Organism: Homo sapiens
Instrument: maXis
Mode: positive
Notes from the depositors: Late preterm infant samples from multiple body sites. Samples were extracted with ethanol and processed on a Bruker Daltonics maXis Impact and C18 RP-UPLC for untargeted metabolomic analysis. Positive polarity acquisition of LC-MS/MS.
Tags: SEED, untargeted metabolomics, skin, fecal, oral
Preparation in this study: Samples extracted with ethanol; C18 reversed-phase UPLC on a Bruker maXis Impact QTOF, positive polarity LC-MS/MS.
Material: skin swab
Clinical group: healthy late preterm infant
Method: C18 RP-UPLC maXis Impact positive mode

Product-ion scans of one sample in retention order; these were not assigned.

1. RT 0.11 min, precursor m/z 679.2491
337.1051 (50)
338.1051 (12)
365.1368 (100)
366.1414 (28)
367.1434 (2)

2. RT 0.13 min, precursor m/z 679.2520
337.0538 (2)
337.1034 (47)
338.1107 (10)
365.1360 (100)
366.1378 (18)

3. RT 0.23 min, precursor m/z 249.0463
101.0081 (32)
113.0077 (11)
119.0187 (64)
129.0027 (41)
131.0187 (45)
137.0288 (27)
143.0187 (39)
147.0130 (100)
148.0143 (12)
149.0281 (24)
155.0202 (33)
159.0107 (11)
161.0300 (46)
173.0305 (36)

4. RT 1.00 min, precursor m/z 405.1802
149.0592 (6)
181.0512 (8)
199.0646 (41)
200.0698 (6)
217.0751 (100)
218.0820 (11)
227.0606 (11)
233.0748 (4)
235.0853 (36)
245.0703 (84)
246.0735 (9)
263.0800 (34)
264.0859 (5)
341.1517 (4)

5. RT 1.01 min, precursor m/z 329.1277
105.0342 (25)
118.0448 (2)
149.0597 (100)
150.0659 (2)
169.0176 (2)
179.0603 (2)
183.0990 (4)
187.0296 (6)
199.0635 (2)
205.0392 (15)
217.0733 (5)
223.0461 (3)
329.1249 (3)

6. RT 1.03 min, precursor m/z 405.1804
105.0338 (9)
143.1072 (6)
181.0541 (8)
199.0644 (36)
217.0753 (100)
218.0798 (8)
227.0580 (8)
235.0852 (33)
245.0693 (67)
246.0724 (6)
247.0819 (6)
263.0818 (43)
264.0833 (5)
341.1571 (5)

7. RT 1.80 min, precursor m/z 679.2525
337.1055 (53)
338.1107 (14)
365.1368 (100)
366.1408 (20)
367.1429 (3)

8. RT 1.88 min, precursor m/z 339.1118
105.0335 (16)
163.0742 (12)
169.0524 (5)
217.0380 (6)
337.1044 (100)

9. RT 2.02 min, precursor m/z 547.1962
233.0792 (12)
337.1053 (100)
338.1091 (25)
339.1077 (3)

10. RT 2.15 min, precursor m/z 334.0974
105.0334 (25)
106.0366 (3)
149.0599 (100)
150.0632 (11)
197.0143 (3)
215.0257 (2)

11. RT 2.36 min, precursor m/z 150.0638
77.0394 (11)
95.0483 (25)
105.0343 (100)
106.0396 (7)
122.0203 (4)

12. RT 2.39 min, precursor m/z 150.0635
77.0389 (14)
78.0421 (4)
95.0486 (16)
105.0360 (100)
106.0428 (7)

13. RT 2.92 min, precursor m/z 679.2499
181.0486 (2)
337.1066 (57)
338.1127 (10)
339.1134 (3)
365.1373 (100)
366.1408 (27)
367.1484 (4)

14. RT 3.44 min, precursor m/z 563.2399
245.0695 (14)
247.0960 (10)
261.0413 (3)
263.0833 (23)
267.1579 (10)
281.0908 (3)
301.0970 (34)
302.1013 (4)
317.0683 (5)
319.1086 (100)
320.1109 (16)
321.1285 (5)
337.1055 (7)
563.2390 (7)

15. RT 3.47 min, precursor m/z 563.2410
245.0708 (12)
247.0957 (19)
263.0820 (21)
267.1582 (36)
285.1341 (7)
301.0978 (37)
302.0975 (6)
307.1535 (10)
319.1079 (100)
320.1124 (13)
321.1295 (13)
337.1060 (28)
338.1069 (7)
365.1391 (7)

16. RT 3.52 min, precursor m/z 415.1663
167.0715 (2)
189.0447 (4)
203.0719 (2)
209.0508 (6)
217.0877 (2)
227.0604 (27)
228.0645 (3)
245.0714 (87)
246.0732 (10)
263.0813 (100)
264.0836 (9)
265.0831 (2)
281.0934 (7)
415.1675 (7)

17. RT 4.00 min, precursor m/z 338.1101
127.0762 (44)
129.0739 (34)
197.0131 (33)
215.0267 (34)
241.0759 (37)
275.0571 (32)
335.1860 (38)
336.1867 (100)
338.1116 (86)

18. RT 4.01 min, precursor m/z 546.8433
89.0599 (4)
124.0823 (3)
133.0865 (7)
177.1158 (2)
233.0799 (13)
335.1818 (2)
337.1076 (100)
338.1111 (17)
339.1138 (3)
365.1375 (3)

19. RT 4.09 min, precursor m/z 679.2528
181.0505 (4)
337.1074 (46)
338.1106 (11)
351.2134 (2)
363.1771 (3)
365.1381 (100)
365.1928 (7)
366.1412 (22)
367.1429 (6)
367.2105 (5)
633.2233 (3)

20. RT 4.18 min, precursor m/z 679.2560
335.1931 (3)
337.1061 (58)
338.1080 (11)
363.1783 (5)
363.2181 (3)
365.1379 (100)
365.1987 (8)
366.1417 (23)
367.1435 (2)
367.2110 (4)

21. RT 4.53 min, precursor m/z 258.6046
105.0341 (100)
106.0373 (9)
151.0301 (4)
160.9928 (6)
163.0768 (44)
164.0804 (6)
179.0027 (14)
193.0200 (3)
197.0137 (29)
211.0277 (3)
215.0243 (48)
216.0289 (4)
229.0384 (4)
233.0367 (3)

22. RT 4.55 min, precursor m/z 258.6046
77.0403 (3)
95.0483 (5)
105.0344 (100)
106.0368 (13)
151.0296 (2)
160.9923 (6)
163.0773 (52)
164.0791 (6)
179.0033 (11)
180.0038 (2)
197.0146 (14)
211.0278 (3)
215.0245 (28)

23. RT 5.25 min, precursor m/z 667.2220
227.1430 (16)
335.1855 (6)
335.2217 (8)
337.1071 (83)
337.2047 (5)
338.1107 (19)
351.2148 (6)
353.1029 (100)
353.1976 (13)
353.2354 (8)
354.1062 (18)
549.2329 (10)
609.2570 (22)
610.2638 (7)

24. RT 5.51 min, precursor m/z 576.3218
125.0949 (6)
157.0863 (6)
189.1123 (10)
213.1133 (7)
227.1275 (14)
233.0846 (5)
245.1408 (9)
261.1115 (55)
262.1178 (8)
337.1079 (100)
338.1099 (20)
365.1408 (28)
401.2180 (6)
573.3063 (7)

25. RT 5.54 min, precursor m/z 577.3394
189.1129 (5)
227.1285 (12)
233.0830 (6)
245.1413 (5)
261.1115 (48)
262.1155 (12)
267.1589 (6)
337.1081 (100)
338.1125 (23)
363.2158 (7)
365.1413 (31)
387.2042 (5)
575.3278 (12)
577.3381 (20)

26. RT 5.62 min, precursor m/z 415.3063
135.1182 (5)
155.1087 (5)
413.2381 (7)
413.2980 (11)
415.3067 (100)

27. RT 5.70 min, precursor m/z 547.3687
121.0646 (3)
125.0992 (5)
143.1127 (3)
151.1165 (3)
217.1472 (4)
227.1290 (8)
233.0823 (17)
307.1896 (3)
335.2218 (3)
337.1075 (100)
337.2265 (3)
338.1108 (18)
387.2440 (5)
545.3478 (24)

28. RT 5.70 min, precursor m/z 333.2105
105.0339 (21)
107.0870 (3)
149.0612 (100)
150.0644 (13)
197.0112 (2)
333.2085 (2)

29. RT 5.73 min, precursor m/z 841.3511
221.1352 (2)
279.1765 (7)
280.1797 (2)
339.1989 (6)
399.2281 (2)
601.2664 (4)
661.2795 (5)
662.2866 (3)
721.3019 (12)
722.3215 (6)
781.3348 (38)
782.3354 (12)
783.3383 (3)
841.3544 (100)

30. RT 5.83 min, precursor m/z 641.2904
227.0601 (10)
227.1294 (63)
228.1337 (17)
245.0715 (10)
263.0819 (27)
335.2212 (13)
337.1025 (16)
397.1532 (10)
415.1659 (15)
453.1838 (94)
454.1840 (31)
471.1945 (65)
639.3408 (19)
641.2906 (100)

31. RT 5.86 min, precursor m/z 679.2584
227.1310 (3)
321.2075 (3)
335.2209 (4)
337.1078 (46)
338.1109 (11)
365.1387 (100)
365.2017 (5)
366.1432 (26)
367.1518 (4)
381.1382 (4)
437.1911 (8)
438.1990 (5)
493.2456 (5)
677.4431 (7)

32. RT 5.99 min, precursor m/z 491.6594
105.0344 (29)
149.0611 (51)
150.0644 (6)
197.0147 (6)
215.0248 (9)
267.0568 (5)
285.0671 (8)
334.0992 (100)
335.1024 (12)
345.0684 (3)
371.0838 (11)
389.0940 (9)
475.1108 (27)
476.1139 (8)

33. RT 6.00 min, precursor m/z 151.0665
77.0393 (20)
78.0426 (2)
95.0499 (31)
96.0528 (3)
105.0359 (100)
106.0387 (16)
149.0609 (19)

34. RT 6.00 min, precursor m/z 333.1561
105.0342 (29)
106.0377 (2)
149.0610 (100)
150.0644 (11)
179.0030 (3)
197.0139 (5)
215.0252 (9)

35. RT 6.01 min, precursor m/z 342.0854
95.0501 (8)
105.0341 (100)
106.0384 (8)
149.0607 (71)
150.0649 (8)
150.9849 (23)
163.0771 (10)
168.9968 (10)
177.0018 (7)
195.0115 (12)
212.9871 (22)
230.9970 (8)
239.0017 (22)
283.0284 (26)

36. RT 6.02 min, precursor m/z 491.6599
105.0344 (29)
149.0610 (52)
150.0643 (5)
179.0043 (4)
197.0144 (6)
215.0248 (10)
267.0573 (5)
285.0673 (8)
334.0994 (100)
335.1023 (13)
371.0836 (12)
389.0945 (9)
475.1111 (28)
476.1140 (8)

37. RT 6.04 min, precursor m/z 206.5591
77.0394 (18)
95.0504 (26)
105.0354 (100)
150.9837 (16)
160.9928 (26)
161.9944 (8)
179.0040 (42)
197.0154 (81)
198.0154 (7)

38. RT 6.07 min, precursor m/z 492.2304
105.0342 (28)
149.0611 (49)
150.0647 (5)
179.0041 (3)
197.0138 (5)
215.0249 (9)
267.0565 (5)
285.0676 (8)
334.0993 (100)
335.1022 (10)
371.0845 (11)
389.0943 (8)
475.1110 (26)
476.1144 (7)

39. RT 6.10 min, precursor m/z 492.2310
105.0344 (30)
149.0611 (53)
150.0641 (5)
179.0039 (4)
197.0146 (6)
215.0249 (10)
267.0568 (5)
285.0670 (8)
334.0992 (100)
335.1017 (10)
371.0841 (12)
389.0949 (8)
475.1110 (28)
476.1141 (7)

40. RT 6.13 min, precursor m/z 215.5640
77.0407 (8)
95.0502 (17)
105.0356 (87)
106.0365 (4)
160.9934 (20)
179.0042 (52)
197.0143 (100)
198.0177 (5)

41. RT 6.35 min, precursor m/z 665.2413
337.1084 (71)
337.2379 (2)
338.1112 (13)
351.1235 (100)
352.1266 (21)
353.1274 (3)
371.2122 (5)

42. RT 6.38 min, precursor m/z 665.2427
337.1071 (74)
338.1105 (19)
339.1165 (3)
349.2001 (3)
351.1234 (100)
352.1258 (23)
353.1313 (2)
353.2041 (3)
367.1768 (3)
371.2104 (5)
385.1911 (4)
389.2248 (3)
663.3411 (5)
663.4205 (4)

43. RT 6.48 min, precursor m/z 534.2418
105.0367 (4)
121.0977 (3)
149.0612 (100)
150.0634 (14)
193.0881 (8)
227.1374 (3)
333.2137 (3)
347.1113 (3)
351.1487 (9)
417.1501 (4)
531.3008 (5)
531.3660 (26)
532.3754 (10)

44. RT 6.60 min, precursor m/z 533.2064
105.0353 (58)
106.0381 (8)
149.0625 (14)
163.0777 (73)
215.0226 (18)
227.1302 (13)
362.1311 (100)
363.1321 (14)
399.1126 (9)
503.1417 (78)
504.1473 (20)
521.1565 (11)
531.3010 (15)
531.3604 (51)

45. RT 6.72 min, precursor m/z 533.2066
105.0346 (87)
163.0774 (96)
164.0812 (11)
215.0254 (15)
301.1129 (33)
362.1317 (100)
363.1354 (14)
381.1057 (15)
399.1162 (54)
400.1195 (13)
503.1433 (95)
504.1463 (30)
521.1539 (36)
522.1562 (11)

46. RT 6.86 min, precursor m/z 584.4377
89.0619 (6)
121.0659 (7)
124.0792 (4)
133.0879 (12)
177.1131 (5)
242.2868 (100)
243.2909 (20)
407.2092 (5)
451.2333 (5)
495.2621 (4)
581.0142 (16)
581.3481 (13)
581.6777 (6)
582.0151 (4)

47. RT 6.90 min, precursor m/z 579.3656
89.0603 (42)
121.0661 (37)
133.0864 (100)
144.0772 (39)
177.1135 (37)
242.2869 (33)
247.2091 (34)
291.2352 (34)
366.1436 (35)
407.2057 (37)
451.2367 (37)
495.2643 (28)
577.3364 (45)
577.3798 (27)

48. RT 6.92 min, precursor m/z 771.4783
89.0609 (5)
133.0879 (9)
144.0785 (3)
166.0923 (4)
177.1156 (5)
188.1056 (2)
247.2107 (5)
291.2368 (5)
407.2118 (3)
451.2379 (3)
768.4631 (6)
768.9772 (5)
769.4758 (4)
771.4724 (100)

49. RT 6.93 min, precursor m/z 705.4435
133.0882 (2)
163.0781 (3)
365.1419 (100)
366.1450 (18)

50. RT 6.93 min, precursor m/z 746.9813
89.0611 (43)
121.0662 (19)
124.0820 (21)
133.0884 (100)
144.0796 (33)
147.0820 (17)
166.0924 (29)
177.1157 (50)
188.1053 (21)
247.2094 (60)
291.2358 (50)
407.2089 (18)
451.2366 (27)
483.3745 (17)

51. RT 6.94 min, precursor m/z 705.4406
89.0612 (2)
133.0885 (5)
177.1166 (2)
247.2112 (4)
291.2368 (2)
365.1436 (100)
366.1468 (19)
702.4271 (4)
702.9299 (4)
705.4357 (63)

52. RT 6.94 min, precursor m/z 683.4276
89.0617 (3)
133.0880 (7)
144.0808 (3)
177.1154 (3)
247.2114 (5)
291.2384 (3)
337.1125 (3)
338.1154 (3)
341.2744 (3)
365.1434 (7)
366.1474 (8)
680.4132 (6)
680.9147 (6)
683.4220 (100)

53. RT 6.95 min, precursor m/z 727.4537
89.0625 (3)
133.0886 (9)
144.0803 (4)
166.0930 (3)
177.1167 (4)
188.1084 (2)
247.2101 (6)
291.2385 (5)
451.2400 (2)
495.2663 (2)
724.4427 (6)
724.9426 (5)
725.4525 (3)
727.4494 (100)

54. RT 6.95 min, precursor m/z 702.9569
89.0613 (6)
121.0670 (4)
133.0883 (18)
144.0805 (5)
147.0828 (4)
166.0936 (5)
177.1164 (9)
247.2113 (12)
291.2373 (9)
365.1436 (100)
366.1461 (8)
407.2120 (4)
451.2393 (5)
495.2678 (4)

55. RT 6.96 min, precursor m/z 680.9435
89.0621 (9)
121.0675 (6)
133.0883 (18)
144.0803 (7)
166.0943 (5)
177.1161 (9)
247.2116 (13)
291.2383 (9)
337.1113 (34)
338.1150 (5)
341.2723 (7)
365.1439 (100)
366.1480 (19)
677.4536 (5)

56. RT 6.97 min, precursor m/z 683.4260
89.0621 (3)
133.0882 (7)
177.1166 (4)
247.2104 (4)
291.2373 (3)
337.1114 (3)
338.1149 (3)
341.2736 (3)
365.1434 (6)
366.1460 (7)
680.4133 (7)
680.9157 (6)
681.4175 (3)
683.4222 (100)

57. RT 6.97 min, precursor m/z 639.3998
89.0617 (3)
121.0660 (2)
133.0883 (6)
144.0793 (2)
177.1157 (4)
247.2109 (4)
291.2374 (3)
365.1411 (2)
451.2386 (2)
495.2682 (2)
636.3845 (9)
636.8873 (6)
637.3896 (3)
639.3958 (100)

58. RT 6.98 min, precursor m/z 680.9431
89.0612 (8)
133.0884 (17)
144.0813 (6)
177.1173 (8)
247.2116 (12)
291.2383 (9)
337.1122 (42)
338.1142 (7)
341.2729 (6)
365.1432 (100)
366.1461 (19)
407.2131 (5)
677.4597 (5)
678.4617 (6)

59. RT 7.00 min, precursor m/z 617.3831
121.0660 (3)
133.0886 (6)
177.1155 (3)
247.2098 (5)
319.2308 (26)
320.2349 (5)
393.9778 (3)
477.9974 (4)
540.0168 (11)
558.0270 (4)
614.3716 (9)
614.8748 (7)
615.3740 (3)
617.3807 (100)

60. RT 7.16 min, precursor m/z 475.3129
89.0602 (2)
133.0864 (3)
472.3024 (14)
472.8051 (11)
473.3502 (100)
475.3116 (53)

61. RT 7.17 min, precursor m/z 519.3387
89.0614 (3)
133.0880 (4)
177.1136 (2)
516.3301 (12)
516.8302 (7)
517.3772 (77)
519.3387 (100)

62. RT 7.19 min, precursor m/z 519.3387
89.0602 (2)
133.0866 (4)
177.1149 (2)
516.3280 (12)
516.8323 (7)
517.3763 (76)
519.3379 (100)

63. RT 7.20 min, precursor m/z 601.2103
89.0612 (2)
133.0873 (5)
177.1159 (2)
233.0809 (18)
261.1123 (2)
365.1421 (2)
381.0992 (20)
382.1030 (5)
383.1039 (1)
421.1309 (1)
479.1726 (9)
480.1757 (4)
599.3662 (2)
601.2106 (100)

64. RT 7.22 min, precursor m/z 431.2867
89.0610 (6)
133.0878 (2)
207.0578 (2)
233.0725 (2)
251.0828 (3)
277.0998 (3)
406.2614 (3)
406.7661 (2)
428.2769 (24)
428.7780 (20)
429.3237 (100)
431.2840 (25)

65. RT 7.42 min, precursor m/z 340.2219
105.0341 (25)
161.0642 (9)
163.0762 (19)
181.0387 (8)
183.0788 (9)
207.0553 (20)
227.1076 (12)
233.0725 (18)
249.1181 (6)
251.0816 (25)
277.0993 (18)
318.2125 (10)
321.1280 (10)
340.2217 (100)

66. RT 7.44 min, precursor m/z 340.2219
105.0345 (14)
161.0675 (11)
163.0287 (10)
163.0774 (18)
181.0393 (7)
207.0575 (13)
233.0720 (10)
251.0833 (34)
277.0983 (11)
280.2675 (19)
298.2782 (33)
318.2155 (9)
321.1251 (8)
340.2219 (100)

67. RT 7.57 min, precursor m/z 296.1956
139.0539 (7)
148.0602 (9)
161.0673 (31)
163.0297 (17)
181.0394 (18)
183.0819 (22)
189.0443 (7)
205.0903 (12)
207.0558 (32)
233.0716 (26)
251.0814 (40)
274.1824 (15)
277.0982 (24)
296.1959 (100)

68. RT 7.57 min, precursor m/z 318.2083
105.0341 (20)
149.0600 (35)
150.0650 (31)
161.0681 (19)
163.0290 (16)
183.0784 (11)
189.0468 (10)
205.0920 (14)
207.0554 (31)
233.0731 (16)
251.0810 (29)
277.0983 (15)
296.1977 (12)
318.2094 (100)

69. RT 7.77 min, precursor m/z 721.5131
227.1292 (1)
355.2870 (1)
407.2252 (1)
718.5158 (1)
719.4800 (2)
721.5139 (100)

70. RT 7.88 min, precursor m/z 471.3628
383.3422 (2)
409.3149 (2)
425.3439 (4)
426.3478 (2)
453.3437 (11)
454.3404 (3)
469.3224 (4)
469.3511 (4)
471.3686 (100)

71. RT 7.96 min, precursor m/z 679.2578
337.1080 (46)
338.1092 (10)
365.1390 (100)
366.1430 (24)
367.1443 (4)
677.4879 (70)

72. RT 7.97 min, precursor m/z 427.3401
157.1017 (4)
197.0849 (3)
273.2164 (4)
381.3191 (18)
382.3207 (6)
427.3411 (100)

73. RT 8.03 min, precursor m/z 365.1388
243.1020 (5)
365.1382 (100)

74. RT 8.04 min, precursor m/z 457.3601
135.1162 (3)
149.1334 (3)
173.1311 (3)
175.1483 (5)
403.3398 (3)
421.3512 (31)
422.3515 (13)
423.3596 (2)
437.3452 (11)
438.3471 (3)
439.3592 (10)
440.3618 (4)
455.3538 (66)
457.3533 (100)

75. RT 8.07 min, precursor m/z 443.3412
109.1019 (9)
133.0983 (7)
135.1170 (8)
147.1154 (7)
343.1730 (5)
381.3180 (9)
389.1686 (10)
427.3265 (12)
441.3225 (46)
443.3373 (100)

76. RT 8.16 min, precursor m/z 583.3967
177.1143 (4)
227.1301 (4)
558.0167 (4)
580.3863 (5)
581.2754 (3)
581.3983 (3)
583.3944 (100)

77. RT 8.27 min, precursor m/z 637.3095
147.1180 (8)
239.0444 (3)
325.2017 (6)
337.0254 (27)
337.1039 (5)
393.0893 (37)
394.0931 (7)
469.1190 (6)
525.1816 (29)
526.1893 (8)
581.2463 (100)
582.2483 (30)
583.2533 (6)
637.3095 (34)

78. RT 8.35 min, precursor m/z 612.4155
175.1296 (3)
265.1212 (2)
269.1369 (3)
283.2674 (5)
315.0961 (3)
317.1696 (3)
337.0998 (2)
447.2979 (2)
609.3487 (2)
609.4224 (4)
609.9078 (4)
610.3371 (4)
610.4176 (3)
612.4149 (100)

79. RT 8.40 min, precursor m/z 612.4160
259.0347 (4)
267.1601 (2)
315.0947 (2)
317.1718 (4)
337.1100 (3)
389.1747 (3)
543.2346 (3)
609.3438 (3)
609.4356 (6)
610.3378 (2)
610.3815 (3)
612.4166 (100)

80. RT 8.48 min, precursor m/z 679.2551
337.1068 (51)
338.1094 (12)
365.1377 (100)
366.1410 (23)
367.1442 (4)
677.4546 (3)

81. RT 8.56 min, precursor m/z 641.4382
305.1576 (3)
325.1940 (6)
337.1055 (10)
365.1408 (2)
638.4064 (2)
638.9103 (2)
639.4077 (5)
639.8849 (2)
639.9222 (2)
641.4367 (100)

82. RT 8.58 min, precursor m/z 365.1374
243.0997 (13)
365.1375 (100)

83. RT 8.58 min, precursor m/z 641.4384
117.0897 (4)
133.0880 (1)
175.1344 (2)
305.1594 (4)
325.2025 (11)
326.1988 (2)
337.1064 (6)
338.1101 (2)
638.4081 (3)
639.4424 (3)
641.4374 (100)

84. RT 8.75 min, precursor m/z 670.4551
337.1031 (3)
365.1379 (4)
389.2576 (3)
667.4052 (9)
667.5184 (11)
668.4188 (4)
668.4848 (4)
668.5327 (4)
670.4579 (100)

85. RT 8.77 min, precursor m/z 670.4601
175.1368 (2)
325.1984 (2)
365.1394 (4)
505.3396 (3)
667.4181 (3)
667.5128 (5)
668.4077 (3)
668.5164 (2)
670.4568 (100)

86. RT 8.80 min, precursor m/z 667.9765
117.0908 (61)
157.1088 (45)
175.1361 (44)
325.2008 (57)
365.1346 (90)
389.2504 (37)
447.2860 (55)
505.3368 (38)
664.4667 (78)
665.4383 (42)
665.4904 (100)

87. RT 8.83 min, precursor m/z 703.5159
99.0800 (5)
117.0929 (7)
175.1334 (7)
337.1061 (16)
349.1845 (8)
365.1363 (100)
366.1393 (23)
540.4601 (10)
541.4617 (6)
701.5201 (35)

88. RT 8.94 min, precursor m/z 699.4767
59.0512 (3)
117.0938 (3)
175.1346 (3)
267.1606 (3)
337.1086 (8)
459.3289 (3)
696.4643 (3)
697.4553 (5)
699.4803 (100)

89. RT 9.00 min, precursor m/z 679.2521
99.0813 (2)
117.0913 (4)
175.1308 (2)
337.1055 (52)
338.1096 (10)
339.1108 (2)
365.1379 (100)
366.1416 (25)
367.1476 (3)
677.4067 (3)

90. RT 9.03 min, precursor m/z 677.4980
87.0428 (2)
99.0809 (2)
115.0753 (3)
117.0910 (3)
175.1355 (4)
337.1049 (38)
338.1105 (10)
365.1375 (100)
366.1405 (20)
367.1397 (2)

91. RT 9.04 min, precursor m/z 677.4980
108.0872 (3)
115.0758 (4)
117.0916 (4)
157.1227 (2)
175.1337 (5)
233.1701 (2)
337.1063 (45)
338.1089 (9)
365.1375 (100)
366.1415 (17)
367.1409 (2)
675.4681 (2)
